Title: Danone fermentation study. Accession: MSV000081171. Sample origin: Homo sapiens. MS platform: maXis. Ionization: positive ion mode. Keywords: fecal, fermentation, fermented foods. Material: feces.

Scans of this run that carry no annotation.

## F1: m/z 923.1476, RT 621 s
strong (>30%): 923.1469 919.3031
medium (5-30%): 921.6380 920.6697 920.3409 919.9675 919.6331 895.7274 686.4420 685.4241 467.8165 261.1309 261.1062 255.0858

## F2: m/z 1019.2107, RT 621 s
strong (>30%): 1019.2112
medium (5-30%): 1017.6799 1017.2365 1016.7258 1016.2262 1015.7106
weak (<5%): 1016.6370 1015.2145 995.6796 995.1736 994.6752 737.4995 679.4626 87.0458

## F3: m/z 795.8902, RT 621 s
strong (>30%): 793.4952
medium (5-30%): 793.2057 737.4990 679.4570 612.4142 583.8900 554.3751 496.3298 447.2841 409.2673 233.1744 175.1317 157.1183 117.0898

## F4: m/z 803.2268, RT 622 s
strong (>30%): 803.2216
medium (5-30%): 801.5713 801.2416 800.8939
weak (<5%): 800.5593 799.9194 796.5727 795.5486 641.4368 496.3253 467.3135 305.8710 175.1332 99.0808

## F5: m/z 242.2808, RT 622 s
strong (>30%): 242.2846
medium (5-30%): 85.1017
weak (<5%): 113.1112 107.9675

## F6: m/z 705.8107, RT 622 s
strong (>30%): 705.8105 365.1353
medium (5-30%): 704.1481 703.8236 703.5709 687.1373 686.7997 366.1380
weak (<5%): 702.4952 687.4731 496.3225 87.0449

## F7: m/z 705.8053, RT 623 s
strong (>30%): 705.8127 365.1367
medium (5-30%): 704.1558 703.5853 702.5349 687.1344 686.8076 366.1426 267.1827
weak (<5%): 702.9944 680.4600 438.2779 366.0995 117.0947

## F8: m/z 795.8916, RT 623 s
strong (>30%): 793.4946
medium (5-30%): 583.3981 563.3652 525.3525 505.3426 496.3408 467.3199 438.7908 438.2894 380.2413 344.8977 233.1767 175.1324 117.0903

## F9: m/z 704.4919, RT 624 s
strong (>30%): 365.1344
medium (5-30%): 704.4877 702.5019 701.9942 681.4775 467.3018 389.2527 374.2513 366.1410 337.1017 233.1768 175.1358 117.0921 87.0431

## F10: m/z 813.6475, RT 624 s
strong (>30%): 813.6398
medium (5-30%): 811.6819 809.6915 794.5238 500.8549 338.1102 337.0974 283.2583 271.1533 226.9531 203.1261 153.1359 117.0926 87.0437

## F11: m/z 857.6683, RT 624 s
strong (>30%): 857.6671 803.2307 802.8827
medium (5-30%): 855.6119 854.6093 853.6124 853.5511 803.8880 803.5536 802.5466 545.3688 496.3290 380.2480 337.1133

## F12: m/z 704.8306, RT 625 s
strong (>30%): 365.1376
medium (5-30%): 704.8243 702.4965 687.4575 686.8060 686.4512 679.4561 496.3304 366.1396 345.2238 226.9516 87.0443 81.0304
weak (<5%): 273.1874

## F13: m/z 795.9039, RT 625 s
strong (>30%): 793.5018 496.3278 467.3078 447.2956 438.2879 409.2660 363.9138 117.0928 87.0442
medium (5-30%): 792.0381 679.4524 380.2452 325.2229 101.0953

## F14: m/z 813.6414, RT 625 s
strong (>30%): 813.6491
medium (5-30%): 811.6677 811.5424 810.2146 809.5317 777.5313 728.4353 449.3106 413.9799 283.2667 229.1507 108.0810 99.0807 87.0435

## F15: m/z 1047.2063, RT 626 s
strong (>30%): 1047.2118
medium (5-30%): 1045.2505 1044.7251 1044.6602 1044.2205 1040.3237 1024.2017 1023.7103 1019.2195 807.9210 87.0431 81.0297
weak (<5%): 1043.9907 446.2867

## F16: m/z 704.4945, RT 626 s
strong (>30%): 365.1366
medium (5-30%): 619.4143 389.2355 366.1388 337.1015 331.2367 286.8641 233.1698 201.1322 186.1293 185.1156 117.0933 90.9771 87.0457

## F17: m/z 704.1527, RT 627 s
strong (>30%): 365.1349
medium (5-30%): 704.1481 702.5197 690.1387 684.4451 669.0634 661.4543 447.2866 366.1407 331.6967 175.1342 99.0825 87.0434 81.0299

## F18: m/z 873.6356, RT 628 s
strong (>30%): 560.5221 559.5167
medium (5-30%): 871.6249 870.1143 869.5964 561.5229 337.0999
weak (<5%): 872.1140 871.2741 870.6640 870.6131 233.1706

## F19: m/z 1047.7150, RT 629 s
strong (>30%): 1047.7235
medium (5-30%): 1045.7501 1045.2354 1044.7367 1044.2246 1024.7076 1024.1971 117.0905 87.0453
weak (<5%): 1044.6674 1023.6920 803.2310 737.5017 337.1033

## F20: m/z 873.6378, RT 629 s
strong (>30%): 559.5159
medium (5-30%): 870.6205 560.5208

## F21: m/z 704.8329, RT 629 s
strong (>30%): 365.1344
medium (5-30%): 702.4963 679.4788 438.2850 305.8676 295.8530 233.1782 229.1443 215.1431 203.1282 175.1331 117.0908 87.0443 81.0302

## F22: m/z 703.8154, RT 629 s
strong (>30%): 703.8210 365.1341
medium (5-30%): 621.4237 505.3492 438.7801 409.2669 366.1347 337.1082 273.1879 267.1751 233.1735 117.0890 87.0429 81.0312

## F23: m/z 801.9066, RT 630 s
strong (>30%): 801.9038 795.5474 737.4988 496.3243 438.2888
medium (5-30%): 799.9106 621.4239 583.3929 554.3725 447.2921 409.2667 389.2546 117.0910 87.0452

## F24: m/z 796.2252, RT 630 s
strong (>30%): 794.5112 793.4909 737.5057 554.3842 525.8423 525.3550 496.3264 467.3121 438.2923 117.0895 87.0431
medium (5-30%): 641.4360 447.2964 157.1217

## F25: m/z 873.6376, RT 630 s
strong (>30%): 560.5281 559.5168
medium (5-30%): 871.7031 871.1108 870.6544 870.0926 803.8932 802.9123 561.5248 331.2362 146.0776 87.0451 81.0325
weak (<5%): 322.2025

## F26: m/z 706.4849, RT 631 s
strong (>30%): 706.4846
medium (5-30%): 704.8313 704.4858 704.1467 365.1363 87.0443
weak (<5%): 703.8128 366.1348 244.1673 233.1749 186.1256 175.1317 117.0895 81.0306

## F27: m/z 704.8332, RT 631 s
strong (>30%): 365.1367
medium (5-30%): 704.8234 679.4615 621.4218 496.3284 447.2888 438.2848 366.1444 273.1900 258.1637 247.8290 117.0894 87.0436 81.0309

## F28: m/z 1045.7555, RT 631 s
strong (>30%): 1045.7509 1044.2316 1025.2090 1024.7028 1024.2067 1023.7046 203.1304 200.1250 175.1320 117.0903 87.0434
medium (5-30%): 1042.2561 679.2175 204.1524

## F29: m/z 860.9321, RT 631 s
strong (>30%): 860.9319 858.6675 857.6763
medium (5-30%): 859.2555 858.5764 857.9698 857.5789 804.2318 803.8900 803.5620 803.2339 802.8945 559.5193 87.0436

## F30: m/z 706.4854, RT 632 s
strong (>30%): 706.4836
medium (5-30%): 704.8281 704.4966 704.1468 703.8173 365.1342
weak (<5%): 366.1405 215.1442 200.1217 186.1235 175.1300 117.0905 87.0433 81.0302

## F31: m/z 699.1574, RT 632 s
strong (>30%): 696.4707 695.4763 679.4645 612.9117 560.5194 447.2885 389.2559 337.1043 258.1648 233.1767 215.1476 117.0913 87.0441 81.0308

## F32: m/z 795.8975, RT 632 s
strong (>30%): 793.4935 117.0909
medium (5-30%): 792.0491 737.5093 554.3729 496.3329 467.3098 447.2907 438.2963 409.2635 273.1867 233.1738 175.1328 101.0943

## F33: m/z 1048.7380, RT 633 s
strong (>30%): 1048.7308 1047.2067 1046.7029
medium (5-30%): 1046.2527 1045.7538 1045.2389 1044.7229 1044.2197 87.0430
weak (<5%): 1024.7130 1024.2194

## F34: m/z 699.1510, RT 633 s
strong (>30%): 560.5211 554.3824 505.3322 429.2783 409.2658 331.2260 244.1599 233.1768 186.1226 175.1306 117.0887 99.0790 87.0440 81.0310

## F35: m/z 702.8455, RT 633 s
strong (>30%): 699.9858 699.4808 679.4612 438.2890 389.2553 365.1363 233.1760 215.1436 117.0908 87.0427
medium (5-30%): 583.3845 409.2663 305.8736 81.0302

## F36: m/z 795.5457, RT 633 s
strong (>30%): 795.5361 793.4894 737.5025 554.3729 305.8736 99.0799
medium (5-30%): 679.4521 525.8452 525.3506 467.3057 447.2875 438.2818 175.1314 117.0913

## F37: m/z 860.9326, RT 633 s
strong (>30%): 860.9245 859.2832 858.6581 857.6675
medium (5-30%): 804.2299 803.8863 803.5587 803.2153 802.8823 583.3918 467.3130 389.2668 305.8747 101.0957

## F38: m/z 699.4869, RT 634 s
strong (>30%): 621.4205 506.3324 505.3413 496.8362 467.8005 447.2920 438.2896 380.2474 331.2234 233.1763 175.1325 117.0893 87.0455 81.0326

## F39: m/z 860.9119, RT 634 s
strong (>30%): 859.2704 858.6730 857.6580 803.5559 803.2219 802.8845
medium (5-30%): 858.9210 857.5267 803.9155 525.3479 498.3630 409.7786 389.2403 87.0429

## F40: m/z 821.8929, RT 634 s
strong (>30%): 821.8863 820.2322 819.9071 803.2230 802.8835 87.0433
medium (5-30%): 818.9097 818.5630 803.9133 803.5875 803.5452 402.2724 99.0824 81.0307

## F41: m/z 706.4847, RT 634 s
strong (>30%): 706.4832
medium (5-30%): 704.8328 704.4887 365.1339
weak (<5%): 704.1508 703.8137 366.1413 305.8714 233.1758 186.1251 175.1351 117.0920 99.0801 87.0443

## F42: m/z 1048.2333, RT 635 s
strong (>30%): 1048.2288 1046.7026
medium (5-30%): 1046.2504 1045.7502 1045.2544 1044.7236
weak (<5%): 1045.9008 1045.1427 1044.2283 1028.7507 1023.7098 621.4272 175.1299 87.0433

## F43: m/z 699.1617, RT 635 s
strong (>30%): 621.4211 563.3796 525.3531 505.3344 447.2928 438.2951 409.2696 389.2445 371.2393 215.1414 175.1285 117.0907 115.0724 87.0423

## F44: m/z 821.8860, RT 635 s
strong (>30%): 821.8881 820.2362 803.5625 803.2288 802.8852
medium (5-30%): 818.5632 818.2127 811.3403 803.8914 792.1165 361.2501 343.2230 157.1217 87.0428

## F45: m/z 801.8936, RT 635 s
strong (>30%): 801.9009 796.5516 795.5449 737.4987 679.4590 583.3968 525.3511 505.3333 496.3275 467.8137 467.3114 447.3018 305.8731 99.0802

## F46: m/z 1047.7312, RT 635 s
strong (>30%): 1047.7253
medium (5-30%): 1045.7460 1045.2520 1044.7445 1024.2205
weak (<5%): 1044.2354 1027.7242 1023.7106 919.6368 796.5374 679.4619 505.3280 371.2306 87.0427

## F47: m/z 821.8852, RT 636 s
strong (>30%): 821.8867 802.8851
medium (5-30%): 820.2171 819.9000 819.5861 818.5605 806.5399 803.8901 803.5574 803.2177 769.8837 495.3197 319.2160 115.0773

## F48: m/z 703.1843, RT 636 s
strong (>30%): 699.9795 699.4773 447.2871 389.2510 365.1349 305.8742 267.1766 117.0918
medium (5-30%): 700.4705 679.4635 563.3771 438.2836 325.2179 247.8315

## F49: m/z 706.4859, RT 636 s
strong (>30%): 706.4866
medium (5-30%): 704.8376 365.1371
weak (<5%): 704.4937 496.3270 447.2927 389.2520 366.1414 325.2238 305.8735 247.8305 215.1454 175.1304 87.0435

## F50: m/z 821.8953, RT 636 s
strong (>30%): 821.8911 803.5635 803.2244
medium (5-30%): 820.2397 819.8928 819.2326 818.2499 803.8892 802.8843 802.8195 802.4426 681.4930 203.1305 87.0434

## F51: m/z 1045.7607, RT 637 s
strong (>30%): 1044.2214 1042.7719 854.5852 803.2161 738.5123 621.4140 615.4243 505.3264 389.2576 389.2370 258.1159 175.1299 99.0789 87.0448

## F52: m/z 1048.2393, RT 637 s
strong (>30%): 1048.2306
medium (5-30%): 1046.7114 1046.2489 1045.7496 1045.2499 1044.2225
weak (<5%): 1044.7357 1024.2065 1023.6974 706.1429 389.2550 338.1182 215.1408 118.0972

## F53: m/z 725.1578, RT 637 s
strong (>30%): 686.4382 685.4357
medium (5-30%): 725.1542 723.5035 722.5159 706.8229 706.4890 706.1505 687.4492
weak (<5%): 663.4468 648.2479 365.1352 336.7674 226.9397

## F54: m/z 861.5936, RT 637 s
strong (>30%): 861.5986
medium (5-30%): 859.9453 859.6668 859.6132 859.2816 858.6711 857.6657 803.8906 803.5616 803.2296 802.8978 728.4871 525.3441 389.2514

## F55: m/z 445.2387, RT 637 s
strong (>30%): 445.2349 443.3333
medium (5-30%): 443.2942 399.2380 389.1640 341.2022 315.1036 101.0734
weak (<5%): 343.1522 322.0721 275.0782 179.0682 172.9796 90.9810

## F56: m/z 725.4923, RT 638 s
strong (>30%): 725.4892 686.4438 685.4371
medium (5-30%): 723.8290 723.5040 723.1627 723.0230 722.5120 706.8233 706.4889 706.1544 687.4575 117.0927 87.0437

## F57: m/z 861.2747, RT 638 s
strong (>30%): 861.2628
medium (5-30%): 859.7379 859.6072 859.2679 858.6680 857.6746 857.5741 804.2213 803.8881 803.5781 803.2178 802.8989 621.4088 157.1169

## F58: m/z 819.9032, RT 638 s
strong (>30%): 816.5643 816.0563 815.5501 803.2398 802.8855
medium (5-30%): 817.9037 817.1918 806.5544 681.4744 408.2556 353.8998 200.1200 99.0772 87.0420

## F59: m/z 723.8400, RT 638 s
strong (>30%): 686.4416 685.4351
medium (5-30%): 721.5397 721.4518 720.4727 713.5123 707.1555 706.4896 706.1472 687.4235 475.2852 87.0423
weak (<5%): 447.2903 406.3187

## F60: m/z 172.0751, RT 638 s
strong (>30%): 172.0712 130.0605
medium (5-30%): 131.1268

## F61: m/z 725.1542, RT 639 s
strong (>30%): 725.1559 686.4384 685.4373
medium (5-30%): 723.4951 723.1698 722.5036 721.5131 707.1575 706.8251 706.4899 706.1522 687.4382 200.1198 87.0452

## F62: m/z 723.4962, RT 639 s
strong (>30%): 686.4443 685.4366
medium (5-30%): 721.8553 721.5654 721.5052 720.4955 713.5002 706.8264 706.4807 706.1605 704.4756 337.1012 258.1591 87.0436

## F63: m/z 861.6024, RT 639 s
strong (>30%): 861.6022 859.6143
medium (5-30%): 859.9935 859.9503 859.7615 859.2776 858.6731 857.6650 853.9504 803.8974 803.5662 803.2404 802.8864 496.3339

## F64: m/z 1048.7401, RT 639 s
strong (>30%): 1048.7360
medium (5-30%): 1047.2024 1046.7101 1046.2646 1045.7538 1045.2545 679.4539 505.3313 87.0450
weak (<5%): 1045.9155 1045.1433 967.6705 795.5588 115.0751

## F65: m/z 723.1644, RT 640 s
strong (>30%): 721.5001 686.4391 685.4348
medium (5-30%): 721.5771 720.6324 720.0084 719.5430 706.4774 706.1490 668.3765 337.1015 244.1643 157.1267 87.0443

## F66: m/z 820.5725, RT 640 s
strong (>30%): 820.5623 816.5625 803.5495 803.2184 802.8971 87.0412
medium (5-30%): 818.6495 817.6744 817.2205 803.9056 785.5316 708.1665 706.1531 496.3334

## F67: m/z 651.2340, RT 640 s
strong (>30%): 337.1051
medium (5-30%): 648.4391 338.1076
weak (<5%): 648.1086

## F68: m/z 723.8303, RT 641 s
strong (>30%): 686.4387 685.4371
medium (5-30%): 721.8503 721.5043 717.5106 706.4927 706.1560 649.3986 371.2456 337.1049 316.2018 296.1883 117.0901 87.0425

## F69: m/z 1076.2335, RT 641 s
strong (>30%): 1076.2300
medium (5-30%): 1074.2560 1073.7561 1073.2483 1053.2146 1052.7202 1047.7354 899.9755 872.5238 803.2287 365.1797 337.1050 204.1279 87.0428

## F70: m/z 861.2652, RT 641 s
strong (>30%): 861.2621
medium (5-30%): 859.6153 859.2615 857.7539 857.6607 803.9061 803.5576 803.2219 802.8684 409.2692 302.2089 87.0427
weak (<5%): 815.5757 496.8329

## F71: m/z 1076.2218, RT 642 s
strong (>30%): 1076.2307 1074.2570 1073.7473
medium (5-30%): 1073.2501 1053.2217 965.7222 951.6630 337.1030 200.1212 87.0422
weak (<5%): 1024.1990 853.0772 709.3511 99.0805

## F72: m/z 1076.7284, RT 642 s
strong (>30%): 1076.7308
medium (5-30%): 1074.7653 1074.2549 1073.7427 1073.2548 1052.7251 1048.7161 87.0443
weak (<5%): 1074.1674 1053.2252 1048.2239 815.5758 399.2409 203.1387

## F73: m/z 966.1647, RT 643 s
strong (>30%): 966.1649
medium (5-30%): 964.1938 963.7075 963.1777 962.6848 962.1757 943.1735 938.9756 860.2458 804.2198 412.9818 366.2323 337.1018 226.9493

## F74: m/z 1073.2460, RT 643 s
strong (>30%): 1073.2440 1070.7675 203.1312
medium (5-30%): 1054.2230 1053.7206 1053.2570 1042.2853 1018.3928 987.0778 901.4279 792.2775 430.0996 175.1301 87.0436

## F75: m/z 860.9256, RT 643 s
strong (>30%): 860.9307
medium (5-30%): 859.2841 858.6627 858.5938 858.0976 857.9647 857.6689 803.8911 803.5548 803.2216 802.8937 438.2953 175.1326 117.0917

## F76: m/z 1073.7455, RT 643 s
strong (>30%): 1071.2848 1053.2407 1052.7341 997.6797 996.7158 664.9512 437.8071 417.2440 203.1226 200.1271 185.8860 87.0434 81.0300
medium (5-30%): 515.3176

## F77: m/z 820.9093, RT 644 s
strong (>30%): 820.9078 819.1235 818.9099 818.5950 818.5434 806.8866 803.8873 803.5530 803.2321 787.3550 499.6944 335.2401 200.1216 87.0427

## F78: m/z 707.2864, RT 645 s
strong (>30%): 365.1343
medium (5-30%): 705.4661 704.8337 704.4991 704.4744 496.3286 467.2931 366.1387 325.2177 267.1775 215.1423 157.1040 117.0889 81.0323

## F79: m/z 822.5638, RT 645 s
strong (>30%): 822.5628 820.5643
medium (5-30%): 821.0460 820.8983 820.2394 819.9021 818.9432 818.5695 804.2454 803.8960 803.5594 803.2206 802.8846 203.1243

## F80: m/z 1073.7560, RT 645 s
strong (>30%): 1073.7430 1071.2618 1070.7631 1053.7136 1053.2205 515.3286 203.1247 87.0452
medium (5-30%): 1071.7593 1052.7166 989.1434 950.6439 475.2790 117.0944

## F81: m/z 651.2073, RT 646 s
strong (>30%): 337.1042
medium (5-30%): 648.4427 338.1059
weak (<5%): 648.1116

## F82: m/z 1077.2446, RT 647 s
strong (>30%): 1077.2507 1075.7257
medium (5-30%): 1075.5342 1075.2673 1074.7548 1074.2523 1073.7456 1073.2417 1053.2250 87.0415
weak (<5%): 1075.1965

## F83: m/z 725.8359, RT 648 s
strong (>30%): 725.8295
medium (5-30%): 724.1757 723.8336 723.5005 723.1641 706.1562 686.4438 685.4359 87.0434
weak (<5%): 722.5198 438.2864 244.1673 186.1222 117.0923

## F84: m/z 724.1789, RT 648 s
strong (>30%): 685.4359 87.0440
medium (5-30%): 721.5023 686.4335 685.3850 563.3656 447.2805 283.2590 244.1697 216.1490 215.1496 175.1366 99.0796 81.0297

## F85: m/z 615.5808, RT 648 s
strong (>30%): 615.5836
medium (5-30%): 612.4776 612.4041 611.9046 582.8719 337.1070 87.0424
weak (<5%): 573.3624 515.3193 275.0589 162.1278 102.0861 99.0796 90.9751

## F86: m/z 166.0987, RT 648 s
strong (>30%): 166.0975 124.0849
medium (5-30%): 148.0818 142.9551 125.0702 85.0466 84.0430 82.0680 82.0231

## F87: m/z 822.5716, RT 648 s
strong (>30%): 822.5638 820.9210
medium (5-30%): 821.0504 820.5625 820.2451 819.8992 819.2553 818.9308 803.5560 803.2318 802.8870 117.0904 99.0788 87.0432

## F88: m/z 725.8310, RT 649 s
strong (>30%): 725.8326
medium (5-30%): 724.1700 723.8425 723.4932 723.1591 686.4445 685.4351 87.0438
weak (<5%): 723.7610 389.2443 215.1429 117.0919 99.0803 81.0312

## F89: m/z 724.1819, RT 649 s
strong (>30%): 724.1807 686.4371 685.4401
medium (5-30%): 721.5136 720.4946 563.3663 554.3737 267.1816 247.8311 233.1748 186.1272 175.1307 117.0898 87.0454

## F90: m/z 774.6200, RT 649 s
strong (>30%): 707.6372 706.6361
medium (5-30%): 772.5345 771.5458 770.5042 758.2378 726.1700 709.6517 708.6281 707.5764 590.7471 355.2755 345.2191 212.1100

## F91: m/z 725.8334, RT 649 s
strong (>30%): 725.8328
medium (5-30%): 724.1735 723.8387 723.5023 723.1619 686.4432 685.4360 117.0901
weak (<5%): 325.2207 305.8724 258.1643 244.1655 175.1332 87.0438
